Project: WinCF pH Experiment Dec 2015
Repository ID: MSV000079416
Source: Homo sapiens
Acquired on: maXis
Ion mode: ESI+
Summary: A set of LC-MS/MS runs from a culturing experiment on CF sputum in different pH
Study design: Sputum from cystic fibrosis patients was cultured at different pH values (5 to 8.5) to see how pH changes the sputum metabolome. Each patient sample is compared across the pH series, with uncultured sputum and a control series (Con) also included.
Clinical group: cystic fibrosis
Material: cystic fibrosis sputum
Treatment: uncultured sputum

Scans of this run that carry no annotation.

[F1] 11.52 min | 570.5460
162.997 <7> 224.062 <7> 242.243 <8> 256.265 <13> 283.261 <17> 287.314 <8> 311.293 <100> 312.299 <24>
313.292 <7> 313.342 <9> 317.164 <7> 567.493 <12> 567.625 <8> 568.590 <9>

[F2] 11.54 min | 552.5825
266.282 <16> 268.297 <41> 279.284 <19> 282.314 <31> 283.151 <14> 296.329 <15> 492.550 <100> 493.555 <68>
494.559 <32> 506.561 <24> 507.559 <29> 549.244 <14> 550.595 <34> 550.624 <61>

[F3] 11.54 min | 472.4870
118.049 <14> 118.088 <13> 121.107 <15> 123.040 <14> 144.117 <16> 155.103 <13> 172.113 <12> 193.102 <12>
293.210 <12> 327.136 <12> 429.369 <16> 452.296 <12> 470.335 <16> 472.485 <100>

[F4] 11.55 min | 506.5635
100.112 <10> 124.088 <10> 151.101 <12> 200.903 <12> 226.251 <11> 256.263 <10> 282.285 <13> 286.305 <11>
292.295 <11> 371.172 <14> 503.362 <18> 504.273 <11> 504.512 <37> 506.564 <100>

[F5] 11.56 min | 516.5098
110.101 <40> 124.090 <39> 137.137 <49> 164.044 <39> 165.179 <64> 206.952 <39> 239.131 <41> 247.112 <42>
286.316 <54> 361.281 <47> 442.042 <50> 455.348 <44> 514.578 <43> 516.513 <100>

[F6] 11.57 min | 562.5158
135.003 <15> 149.019 <11> 193.014 <15> 236.100 <11> 268.296 <13> 284.294 <18> 299.193 <12> 300.306 <14>
379.194 <17> 559.520 <14> 559.546 <15> 560.516 <29> 560.550 <23> 562.515 <100>

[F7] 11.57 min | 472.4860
135.003 <17> 141.090 <10> 173.081 <10> 179.178 <11> 186.185 <14> 207.021 <10> 250.068 <10> 254.285 <10>
258.276 <10> 260.241 <11> 335.214 <10> 443.314 <10> 470.092 <9> 472.486 <100>

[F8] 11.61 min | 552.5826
254.285 <19> 264.266 <22> 268.297 <22> 270.311 <17> 278.282 <13> 282.314 <16> 296.326 <16> 492.550 <100>
493.552 <54> 494.561 <25> 495.566 <16> 506.567 <32> 507.570 <13> 550.616 <32>

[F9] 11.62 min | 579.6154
254.291 <17> 256.261 <24> 268.174 <18> 282.314 <32> 296.331 <27> 298.311 <63> 299.314 <20> 311.294 <78>
325.151 <16> 492.555 <16> 520.582 <100> 521.586 <65> 522.591 <24> 577.486 <32>

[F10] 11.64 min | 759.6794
146.980 <7> 184.071 <100> 185.073 <4> 265.099 <5> 473.265 <4> 480.550 <5> 494.563 <23> 495.566 <7>
574.483 <4> 699.644 <4> 756.552 <4> 757.571 <4> 757.629 <7> 759.673 <23>

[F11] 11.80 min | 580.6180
123.117 <11> 166.095 <9> 242.934 <10> 254.280 <10> 282.312 <52> 283.319 <14> 296.331 <17> 298.313 <18>
409.424 <9> 520.581 <100> 521.076 <10> 521.591 <14> 533.587 <9> 561.532 <9>

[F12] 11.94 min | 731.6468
111.115 <11> 184.072 <100> 231.133 <11> 264.857 <11> 282.281 <12> 298.252 <14> 360.213 <12> 438.943 <11>
487.236 <13> 573.584 <11> 658.604 <11> 674.648 <12> 729.648 <18> 731.652 <39>

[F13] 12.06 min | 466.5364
135.118 <11> 137.101 <14> 140.148 <14> 158.977 <14> 189.168 <14> 221.121 <12> 263.134 <11> 269.104 <13>
277.249 <11> 286.304 <11> 335.252 <11> 341.281 <13> 464.474 <11> 466.535 <100>

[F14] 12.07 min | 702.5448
166.098 <14> 184.074 <100> 185.075 <22> 216.925 <17> 333.025 <14> 337.277 <37> 339.287 <57> 341.307 <15>
364.262 <40> 482.546 <19> 510.557 <16> 570.853 <14> 592.576 <13> 700.594 <17>

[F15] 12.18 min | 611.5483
158.966 <12> 216.927 <14> 235.125 <10> 258.280 <10> 274.879 <10> 282.318 <13> 283.329 <14> 286.309 <15>
310.267 <10> 314.278 <12> 506.565 <10> 609.321 <16> 609.540 <17> 611.548 <100>

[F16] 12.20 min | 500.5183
123.117 <10> 137.056 <9> 163.002 <10> 181.091 <10> 278.908 <9> 283.120 <10> 291.062 <11> 377.252 <10>
392.165 <11> 470.450 <9> 497.439 <9> 497.573 <80> 498.577 <19> 500.519 <100>

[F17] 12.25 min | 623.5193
110.108 <13> 149.017 <16> 151.147 <15> 198.098 <12> 215.107 <14> 268.301 <17> 282.315 <21> 284.294 <13>
286.309 <13> 287.108 <15> 510.654 <17> 511.567 <19> 590.557 <12> 623.523 <100>

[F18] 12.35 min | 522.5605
179.063 <4> 256.262 <4> 268.299 <13> 269.301 <4> 270.277 <5> 270.313 <6> 284.292 <7> 377.684 <3>
385.274 <4> 475.318 <4> 506.532 <8> 520.512 <4> 520.580 <74> 522.560 <100>

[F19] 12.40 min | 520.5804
106.954 <5> 239.251 <5> 254.885 <5> 256.260 <5> 266.281 <6> 268.303 <5> 270.315 <7> 282.312 <6>
296.332 <8> 349.161 <7> 482.527 <10> 518.527 <5> 518.563 <8> 520.580 <100>

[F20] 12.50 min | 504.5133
111.069 <10> 117.073 <10> 149.094 <10> 152.085 <11> 166.098 <11> 242.290 <11> 250.159 <10> 256.271 <12>
333.284 <10> 370.223 <14> 445.292 <10> 457.328 <10> 457.366 <10> 504.514 <100>

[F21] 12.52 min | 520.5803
148.980 <5> 158.123 <5> 191.069 <5> 268.297 <7> 270.316 <13> 270.998 <5> 432.375 <5> 464.518 <10>
482.509 <5> 488.493 <5> 505.524 <5> 506.527 <6> 518.534 <6> 520.581 <100>

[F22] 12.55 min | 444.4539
95.087 <13> 105.067 <9> 124.084 <10> 125.130 <12> 130.156 <10> 190.023 <11> 191.179 <9> 193.008 <10>
233.189 <13> 316.152 <9> 319.270 <11> 357.317 <9> 383.209 <8> 444.453 <100>

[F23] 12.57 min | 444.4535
129.086 <7> 153.089 <7> 184.979 <7> 192.991 <8> 229.115 <9> 247.240 <7> 257.038 <7> 289.155 <8>
307.111 <7> 321.155 <8> 364.207 <8> 441.286 <8> 441.319 <8> 444.454 <100>

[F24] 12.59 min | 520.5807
80.948 <6> 140.904 <6> 145.123 <7> 170.024 <6> 243.113 <6> 268.304 <10> 270.316 <8> 271.341 <6>
282.307 <7> 317.178 <6> 475.269 <6> 478.561 <7> 482.539 <6> 520.581 <100>

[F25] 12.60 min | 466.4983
112.113 <16> 135.000 <13> 147.110 <14> 149.130 <14> 158.964 <15> 165.053 <16> 175.959 <16> 228.232 <13>
242.241 <14> 271.282 <13> 312.320 <21> 372.682 <13> 464.292 <13> 466.494 <100>

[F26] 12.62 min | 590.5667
90.975 <17> 110.070 <17> 114.094 <18> 124.090 <27> 125.081 <21> 130.100 <18> 189.093 <18> 234.220 <18>
279.160 <19> 307.309 <25> 308.293 <100> 309.306 <25> 325.318 <32> 590.571 <51>

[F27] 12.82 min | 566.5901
124.083 <29> 149.020 <18> 158.969 <17> 254.284 <24> 280.208 <19> 282.312 <94> 283.320 <20> 284.294 <19>
298.325 <18> 520.583 <100> 521.584 <45> 548.579 <40> 564.615 <25> 566.584 <19>

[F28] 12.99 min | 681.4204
147.115 <6> 152.161 <5> 173.152 <4> 271.011 <5> 292.302 <9> 325.072 <6> 326.089 <5> 327.076 <6>
381.139 <22> 381.205 <5> 383.135 <8> 438.211 <5> 513.235 <7> 681.422 <100>

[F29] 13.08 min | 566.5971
266.286 <7> 280.298 <8> 282.315 <32> 283.317 <23> 284.296 <12> 508.576 <9> 509.563 <8> 520.581 <100>
521.587 <24> 522.595 <12> 548.574 <16> 550.563 <8> 551.561 <7> 564.648 <9>

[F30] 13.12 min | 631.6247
108.059 <6> 109.078 <6> 123.090 <15> 124.037 <5> 124.087 <100> 125.085 <27> 126.085 <10> 208.882 <5>
223.099 <7> 264.266 <9> 289.089 <5> 499.206 <5> 510.300 <5> 629.553 <5>

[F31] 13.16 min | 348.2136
107.061 <8> 124.942 <8> 148.085 <36> 174.106 <8> 190.104 <8> 206.139 <9> 207.124 <13> 208.124 <9>
230.139 <100> 231.117 <9> 231.143 <13> 232.149 <9> 234.156 <7> 248.152 <8>

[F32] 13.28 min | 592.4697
104.108 <100> 127.088 <11> 142.029 <11> 171.029 <11> 184.071 <43> 186.065 <11> 193.113 <11> 199.093 <11>
232.929 <14> 436.215 <12> 465.865 <12> 478.344 <11> 481.767 <15> 592.465 <31>

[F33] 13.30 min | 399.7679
184.074 <51> 295.192 <23> 311.187 <25> 313.202 <35> 319.193 <27> 321.209 <40> 331.216 <23> 337.207 <43>
339.218 <100> 340.220 <42> 348.239 <31> 357.245 <71> 379.243 <36> 389.263 <23>
